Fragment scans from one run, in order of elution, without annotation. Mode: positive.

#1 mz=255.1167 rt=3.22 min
No.        m/z (Th)   Rel. Int.
1          255.114    100
2          237.201    38
3          209.100    21
4          203.182    15
5          199.148    15
6          197.103    23
7          195.210    19
8          187.125    15
9          165.019    17
10         163.126    15
11         157.054    26
12         113.065    25
13         111.081    19
14         101.096    16

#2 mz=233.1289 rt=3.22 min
No.        m/z (Th)   Rel. Int.
1          221.089    9
2          216.138    15
3          215.122    100
4          215.067    8
5          199.150    10
6          199.103    9
7          189.103    7
8          171.070    11
9          169.085    15

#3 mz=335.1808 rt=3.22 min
No.        m/z (Th)   Rel. Int.
1          335.181    100
2          331.204    8
3          317.171    11
4          299.214    7
5          295.056    6
6          291.141    7
7          279.156    10
8          256.993    9
9          231.078    8
10         225.090    9
11         179.099    8
12         175.103    9
13         145.087    7
14         145.068    6

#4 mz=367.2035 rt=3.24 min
No.        m/z (Th)   Rel. Int.
1          367.198    100
2          365.188    36
3          365.128    13
4          352.178    7
5          349.197    11
6          349.168    13
7          293.162    8
8          267.115    7
9          221.083    8
10         193.081    12
11         174.126    8
12         165.082    7
13         97.017     8
14         85.062     8

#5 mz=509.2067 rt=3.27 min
No.        m/z (Th)   Rel. Int.
1          343.098    22
2          326.093    3
3          325.092    10
4          199.058    8
5          183.052    2
6          182.057    10
7          181.045    100

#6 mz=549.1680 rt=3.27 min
No.        m/z (Th)   Rel. Int.
1          547.139    10
2          534.124    9
3          476.270    9
4          339.132    11
5          337.180    12
6          337.097    100
7          285.069    9
8          263.140    9
9          233.077    31
10         232.915    9
11         220.034    11
12         185.077    9
13         181.049    16
14         161.060    12

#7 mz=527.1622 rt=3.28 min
No.        m/z (Th)   Rel. Int.
1          344.076    2
2          343.128    6
3          343.085    13
4          325.110    6
5          325.072    5
6          283.063    2
7          275.075    2
8          199.054    10
9          186.086    2
10         185.070    21
11         182.046    15
12         181.040    100
13         153.045    4

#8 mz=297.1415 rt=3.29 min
No.        m/z (Th)   Rel. Int.
1          280.137    46
2          279.127    100
3          261.133    33
4          251.117    19
5          237.079    38
6          236.055    16
7          211.075    31
8          177.074    21
9          167.075    17
10         165.071    23
11         159.089    20
12         133.053    26
13         131.039    41
14         130.068    17

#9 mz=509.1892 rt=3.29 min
No.        m/z (Th)   Rel. Int.
1          507.236    12
2          344.082    10
3          343.083    44
4          325.105    18
5          297.153    16
6          233.082    19
7          199.145    10
8          199.085    15
9          199.059    15
10         199.043    16
11         193.044    11
12         183.060    10
13         182.049    23
14         181.040    100

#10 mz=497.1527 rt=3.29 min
No.        m/z (Th)   Rel. Int.
1          343.044    6
2          314.072    8
3          313.112    17
4          313.079    37
5          295.098    9
6          289.143    11
7          279.137    6
8          233.093    6
9          185.094    19
10         185.072    26
11         169.044    42
12         153.056    6
13         152.039    8
14         151.033    100

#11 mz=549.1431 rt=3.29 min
No.        m/z (Th)   Rel. Int.
1          547.279    10
2          519.302    10
3          459.127    10
4          341.132    29
5          338.238    13
6          337.193    16
7          337.105    100
8          337.063    20
9          309.102    14
10         256.967    10
11         251.073    16
12         233.047    13
13         208.146    11
14         181.058    12

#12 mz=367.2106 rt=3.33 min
No.        m/z (Th)   Rel. Int.
1          367.216    100
2          365.199    24
3          365.162    32
4          310.185    10
5          309.144    19
6          293.121    8
7          289.149    8
8          252.122    10
9          251.136    19
10         251.101    12
11         249.151    11
12         222.112    8
13         207.090    8
14         177.077    8

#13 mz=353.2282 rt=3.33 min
No.        m/z (Th)   Rel. Int.
1          351.202    100
2          335.200    19
3          333.213    12
4          273.190    14
5          273.157    14
6          263.128    13
7          237.096    28
8          233.064    16
9          209.143    21
10         157.072    15
11         133.098    17
12         130.094    13
13         121.098    19
14         109.061    12

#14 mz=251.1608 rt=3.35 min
No.        m/z (Th)   Rel. Int.
1          251.159    100
2          233.156    3
3          211.096    5
4          195.129    4
5          188.078    4
6          187.139    3
7          182.100    4
8          173.136    5
9          157.091    4
10         153.089    6
11         139.105    5
12         136.007    8
13         93.069     5

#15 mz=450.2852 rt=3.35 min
No.        m/z (Th)   Rel. Int.
1          440.734    44
2          434.100    38
3          395.225    45
4          331.195    41
5          283.170    65
6          237.213    38
7          231.177    39
8          225.039    39
9          221.136    66
10         177.107    91
11         176.107    41
12         133.085    100
13         103.074    62
14         95.058     46

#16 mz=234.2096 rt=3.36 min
No.        m/z (Th)   Rel. Int.
1          232.273    5
2          217.193    12
3          217.138    19
4          214.119    17
5          201.127    7
6          199.131    10
7          193.041    12
8          189.138    15
9          187.190    28
10         186.180    100
11         163.106    9
12         133.098    18
13         122.080    14
14         99.985     15

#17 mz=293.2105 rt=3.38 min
No.        m/z (Th)   Rel. Int.
1          293.214    100
2          277.156    43
3          275.199    49
4          259.200    34
5          246.152    35
6          237.121    52
7          211.140    67
8          177.108    36
9          175.147    69
10         155.101    58
11         135.081    37
12         109.101    57
13         99.081     66
14         99.039     61

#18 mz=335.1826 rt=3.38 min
No.        m/z (Th)   Rel. Int.
1          335.187    100
2          333.217    11
3          333.172    8
4          317.132    6
5          301.184    6
6          289.114    8
7          275.161    6
8          263.085    8
9          261.111    8
10         184.130    10
11         184.075    9
12         176.073    19
13         149.088    6
14         117.067    7

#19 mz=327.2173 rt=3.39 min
No.        m/z (Th)   Rel. Int.
1          327.222    100
2          309.204    94
3          289.135    42
4          275.200    30
5          205.118    31
6          195.142    30
7          175.105    40
8          171.068    28
9          143.105    36
10         127.073    30
11         125.095    89
12         113.062    32
13         109.062    31
14         107.086    33

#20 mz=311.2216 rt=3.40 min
No.        m/z (Th)   Rel. Int.
1          309.177    100
2          293.208    72
3          292.139    37
4          275.196    96
5          275.171    44
6          228.168    40
7          193.164    44
8          175.158    60
9          163.079    46
10         151.085    38
11         149.130    39
12         137.100    44
13         99.043     38
14         95.089     46

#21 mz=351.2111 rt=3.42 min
No.        m/z (Th)   Rel. Int.
1          351.212    100
2          349.194    2
3          333.201    4
4          316.202    2
5          314.173    2
6          293.136    2
7          292.123    3
8          251.121    2
9          236.090    3
10         235.091    5
11         221.086    2
12         165.088    2
13         127.072    2
14         99.045     2

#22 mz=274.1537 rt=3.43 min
No.        m/z (Th)   Rel. Int.
1          274.156    100
2          269.051    6
3          239.119    8
4          216.070    6
5          203.091    7
6          183.116    7
7          175.152    9
8          172.124    6
9          148.120    7
10         146.063    11
11         127.078    8
12         118.059    11
13         95.086     7
14         85.061     9

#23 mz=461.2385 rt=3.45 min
No.        m/z (Th)   Rel. Int.
1          461.242    100
2          459.306    27
3          459.167    18
4          409.242    17
5          364.252    17
6          303.124    19
7          281.168    18
8          281.145    18
9          261.154    17
10         186.093    17
11         143.111    21
12         113.059    19
13         109.060    18
14         99.037     18

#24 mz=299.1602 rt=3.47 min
No.        m/z (Th)   Rel. Int.
1          283.160    13
2          281.105    13
3          257.247    19
4          254.176    17
5          239.237    21
6          237.223    12
7          227.124    16
8          187.108    26
9          184.058    11
10         181.086    13
11         149.134    14
12         145.101    11
13         107.049    100
14         99.042     13

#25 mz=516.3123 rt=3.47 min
No.        m/z (Th)   Rel. Int.
1          305.146    15
2          283.180    15
3          265.166    36
4          237.128    12
5          221.145    23
6          211.169    17
7          195.109    16
8          178.110    13
9          177.112    98
10         177.052    14
11         133.084    100
12         131.069    17
13         124.076    12
14         89.057     26

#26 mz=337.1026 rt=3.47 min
No.        m/z (Th)   Rel. Int.
1          335.232    33
2          335.183    100
3          319.153    35
4          303.184    71
5          299.207    34
6          285.104    57
7          249.116    36
8          205.158    46
9          190.072    45
10         176.068    35
11         143.102    37
12         112.073    50
13         104.069    51
14         89.055     35

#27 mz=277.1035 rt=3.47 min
No.        m/z (Th)   Rel. Int.
1          273.029    91
2          235.086    84
3          230.205    100
4          204.093    74
5          193.131    68
6          187.115    71
7          179.110    90
8          178.069    52
9          174.062    64
10         163.076    77
11         147.121    68
12         123.072    73
13         105.070    51
14         98.098     95

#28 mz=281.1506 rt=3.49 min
No.        m/z (Th)   Rel. Int.
1          281.148    100
2          279.169    42
3          265.140    39
4          247.138    40
5          220.094    33
6          207.097    35
7          190.123    29
8          187.112    73
9          181.054    33
10         161.100    45
11         147.080    33
12         125.056    29
13         109.095    35
14         107.049    74

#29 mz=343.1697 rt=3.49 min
No.        m/z (Th)   Rel. Int.
1          325.162    19
2          309.168    19
3          297.101    18
4          291.202    24
5          277.081    21
6          271.160    18
7          259.201    20
8          241.127    20
9          201.065    18
10         195.096    20
11         182.049    33
12         181.051    82
13         163.073    100
14         141.088    20

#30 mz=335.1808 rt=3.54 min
No.        m/z (Th)   Rel. Int.
1          335.183    100
2          333.179    20
3          281.167    16
4          259.154    18
5          246.111    17
6          215.131    43
7          167.106    23
8          165.089    27
9          163.077    18
10         161.133    16
11         151.097    21
12         145.099    16
13         125.061    17
14         109.097    18

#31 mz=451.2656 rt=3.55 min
No.        m/z (Th)   Rel. Int.
1          451.266    100
2          449.261    33
3          435.272    8
4          433.269    12
5          431.134    8
6          361.231    7
7          287.182    7
8          273.128    8
9          253.139    7
10         251.129    9
11         211.092    7
12         191.100    9
13         138.068    11
14         137.096    7

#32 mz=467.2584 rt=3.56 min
No.        m/z (Th)   Rel. Int.
1          467.258    100
2          465.247    62
3          449.248    17
4          349.208    15
5          339.182    10
6          329.100    11
7          312.163    9
8          305.177    9
9          195.127    11
10         189.080    9
11         187.134    11
12         180.080    14
13         179.108    9
14         113.057    10

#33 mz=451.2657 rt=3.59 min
No.        m/z (Th)   Rel. Int.
1          451.267    100
2          449.260    18
3          449.221    20
4          435.254    6
5          433.248    15
6          281.138    6
7          250.196    7
8          183.105    6
9          181.049    8
10         179.134    5
11         177.053    13
12         175.095    6
13         168.065    6
14         99.046     6

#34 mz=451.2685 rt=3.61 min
No.        m/z (Th)   Rel. Int.
1          451.266    100
2          449.259    24
3          449.216    14
4          435.265    6
5          434.266    7
6          433.251    10
7          433.220    6
8          431.237    7
9          349.161    6
10         335.182    8
11         209.156    7
12         175.117    11
13         149.062    6
14         107.087    6

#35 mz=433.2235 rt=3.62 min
No.        m/z (Th)   Rel. Int.
1          431.215    100
2          417.268    63
3          415.163    65
4          378.224    53
5          363.214    56
6          307.166    84
7          295.098    55
8          235.106    58
9          205.116    57
10         201.126    59
11         196.129    58
12         181.049    53
13         173.104    61
14         89.059     51

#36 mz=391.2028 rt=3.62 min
No.        m/z (Th)   Rel. Int.
1          389.256    73
2          389.188    81
3          389.164    65
4          375.257    61
5          375.214    71
6          373.212    100
7          308.094    61
8          266.081    64
9          228.137    66
10         203.075    58
11         177.092    58
12         149.026    66
13         107.085    70
14         89.059     59

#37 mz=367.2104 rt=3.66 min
No.        m/z (Th)   Rel. Int.
1          367.207    100
2          365.234    18
3          365.193    49
4          365.163    30
5          349.204    23
6          331.212    18
7          235.106    21
8          167.108    18
9          165.091    42
10         157.088    18
11         128.084    17
12         125.060    18
13         99.041     35
14         95.087     16

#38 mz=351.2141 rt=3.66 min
No.        m/z (Th)   Rel. Int.
1          351.211    100
2          349.197    53
3          349.162    26
4          334.214    8
5          295.201    8
6          233.158    15
7          211.133    15
8          198.140    7
9          187.141    9
10         177.127    7
11         165.088    12
12         159.115    8
13         159.086    8
14         141.090    12

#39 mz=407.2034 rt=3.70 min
No.        m/z (Th)   Rel. Int.
1          407.202    100
2          405.255    6
3          405.217    9
4          405.183    6
5          390.183    4
6          293.136    7
7          265.138    4
8          257.045    4
9          251.125    13
10         233.104    4
11         229.108    4
12         179.068    4
13         165.091    5
14         157.057    4

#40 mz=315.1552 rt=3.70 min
No.        m/z (Th)   Rel. Int.
1          237.089    47
2          220.092    29
3          181.092    29
4          178.096    28
5          177.092    38
6          171.034    31
7          149.061    100
8          133.100    36
9          133.062    31
10         119.085    31
11         107.048    71
12         105.071    41
13         105.035    40
14         95.080     36

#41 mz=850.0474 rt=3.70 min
No.        m/z (Th)   Rel. Int.
1          809.997    19
2          809.009    15
3          808.003    100
4          675.988    13
5          583.973    7
6          307.199    9
7          300.156    8
8          292.171    12
9          219.130    8
10         217.127    7
11         193.125    9
12         191.108    10
13         181.057    7
14         165.092    13

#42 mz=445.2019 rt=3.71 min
No.        m/z (Th)   Rel. Int.
1          445.204    100
2          428.251    14
3          411.275    11
4          409.230    13
5          317.195    10
6          310.174    9
7          289.196    9
8          275.147    13
9          275.105    11
10         231.028    10
11         196.114    9
12         195.094    12
13         193.108    11
14         133.082    16

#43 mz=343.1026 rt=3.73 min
No.        m/z (Th)   Rel. Int.
1          325.209    23
2          311.085    16
3          247.161    15
4          201.056    16
5          195.098    17
6          183.104    16
7          181.048    100
8          171.120    19
9          163.073    36
10         155.080    14
11         143.103    14
12         137.057    25
13         124.045    14
14         99.039     15

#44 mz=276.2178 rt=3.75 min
No.        m/z (Th)   Rel. Int.
1          276.215    100
2          259.164    11
3          258.188    7
4          249.188    9
5          225.104    12
6          219.178    7
7          193.054    7
8          169.096    9
9          148.063    8
10         145.099    8
11         107.070    10
12         98.054     10
13         88.050     7
14         87.045     12

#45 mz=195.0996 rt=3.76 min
No.        m/z (Th)   Rel. Int.
1          195.097    100
2          179.069    17
3          154.044    18
4          137.095    18
5          101.059    14

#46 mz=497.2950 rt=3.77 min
No.        m/z (Th)   Rel. Int.
1          495.278    10
2          495.239    9
3          479.298    10
4          327.187    11
5          303.185    9
6          222.139    7
7          221.143    10
8          215.128    100
9          177.111    21
10         175.096    12
11         165.051    6
12         159.040    6
13         133.085    18
14         89.058     15

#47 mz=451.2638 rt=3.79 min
No.        m/z (Th)   Rel. Int.
1          451.262    100
2          449.244    41
3          449.187    7
4          357.152    6
5          335.182    9
6          323.183    6
7          275.104    5
8          251.120    6
9          249.088    7
10         175.065    5
11         173.089    6
12         173.062    7
13         133.085    7
14         96.005     6

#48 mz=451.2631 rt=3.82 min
No.        m/z (Th)   Rel. Int.
1          449.244    100
2          435.201    16
3          393.225    18
4          335.173    17
5          237.113    18
6          227.157    15
7          219.117    19
8          191.117    15
9          173.088    17
10         169.084    20
11         163.138    16
12         159.114    15
13         121.098    16
14         95.048     15

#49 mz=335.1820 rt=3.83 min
No.        m/z (Th)   Rel. Int.
1          335.186    100
2          333.188    7
3          317.236    8
4          289.146    6
5          289.092    6
6          274.112    6
7          235.133    7
8          234.149    6
9          197.115    7
10         196.100    7
11         191.063    11
12         176.067    7
13         107.085    6
14         99.077     8

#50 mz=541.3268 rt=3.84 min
No.        m/z (Th)   Rel. Int.
1          539.296    36
2          538.347    27
3          523.331    56
4          303.183    43
5          287.147    22
6          243.144    36
7          223.149    26
8          216.129    24
9          215.127    100
10         166.080    23
11         133.083    50
12         103.036    30
13         89.064     25
14         88.041     23

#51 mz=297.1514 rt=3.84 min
No.        m/z (Th)   Rel. Int.
1          295.188    39
2          279.134    100
3          261.127    43
4          255.231    58
5          239.111    33
6          238.096    31
7          237.213    33
8          225.163    31
9          211.133    32
10         210.115    37
11         209.113    48
12         197.114    55
13         155.109    30
14         125.096    31

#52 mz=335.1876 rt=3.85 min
No.        m/z (Th)   Rel. Int.
1          333.205    60
2          297.184    56
3          259.207    71
4          257.187    71
5          241.172    57
6          222.060    75
7          201.088    66
8          183.100    60
9          167.069    58
10         139.126    62
11         137.060    100
12         126.096    65
13         113.070    55
14         97.068     60

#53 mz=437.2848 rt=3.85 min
No.        m/z (Th)   Rel. Int.
1          437.286    100
2          435.237    26
3          365.181    5
4          283.131    5
5          243.170    5
6          227.119    6
7          225.156    5
8          221.110    8
9          197.134    5
10         183.101    9
11         173.138    5
12         133.097    5
13         121.057    5
14         111.080    5

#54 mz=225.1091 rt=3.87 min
No.        m/z (Th)   Rel. Int.
1          209.156    50
2          208.144    56
3          207.101    49
4          191.209    100
5          179.144    61
6          111.079    95
7          110.104    84
8          97.103     70

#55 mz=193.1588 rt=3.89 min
No.        m/z (Th)   Rel. Int.
1          193.155    82
2          191.013    16
3          175.154    100
4          175.089    16
5          161.062    64
6          149.109    16
7          135.115    40
8          133.100    33
9          85.106     24

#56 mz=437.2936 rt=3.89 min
No.        m/z (Th)   Rel. Int.
1          437.289    100
2          435.271    50
3          435.222    21
4          421.234    13
5          419.288    19
6          364.186    13
7          305.133    12
8          243.155    16
9          181.095    12
10         177.108    20
11         133.087    19
12         123.043    13
13         111.083    13
14         102.070    22

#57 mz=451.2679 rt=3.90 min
No.        m/z (Th)   Rel. Int.
1          451.272    100
2          449.235    40
3          431.343    13
4          393.224    16
5          283.170    19
6          251.161    18
7          245.125    13
8          225.108    19
9          221.138    13
10         193.121    14
11         177.104    14
12         109.021    13
13         95.045     13
14         89.058     18

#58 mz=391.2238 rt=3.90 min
No.        m/z (Th)   Rel. Int.
1          389.242    42
2          389.193    60
3          373.222    100
4          372.215    35
5          253.130    35
6          247.104    36
7          245.142    61
8          231.122    41
9          227.125    57
10         217.146    35
11         149.026    47
12         125.091    39
13         109.098    38
14         99.045     34

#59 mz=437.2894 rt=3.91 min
No.        m/z (Th)   Rel. Int.
1          437.287    100
2          435.282    44
3          435.219    44
4          419.268    16
5          377.224    19
6          294.079    19
7          293.139    18
8          263.123    17
9          231.138    18
10         225.141    18
11         211.128    22
12         177.126    24
13         133.098    15
14         127.124    16

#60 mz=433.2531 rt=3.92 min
No.        m/z (Th)   Rel. Int.
1          433.257    100
2          417.263    37
3          414.252    52
4          413.230    36
5          397.227    35
6          379.284    61
7          313.114    34
8          246.158    35
9          228.137    52
10         227.132    67
11         204.084    36
12         199.117    40
13         183.103    34
14         163.043    48

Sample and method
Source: Homo sapiens
Instrument: maXis
Preparation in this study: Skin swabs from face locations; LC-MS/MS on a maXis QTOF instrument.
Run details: material: facial skin swab; treatment: Colgate facial cleanser; time: day 1, 0 hours after first use
Data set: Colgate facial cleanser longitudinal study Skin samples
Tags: Facial cleanser, skin, temporal
Accession: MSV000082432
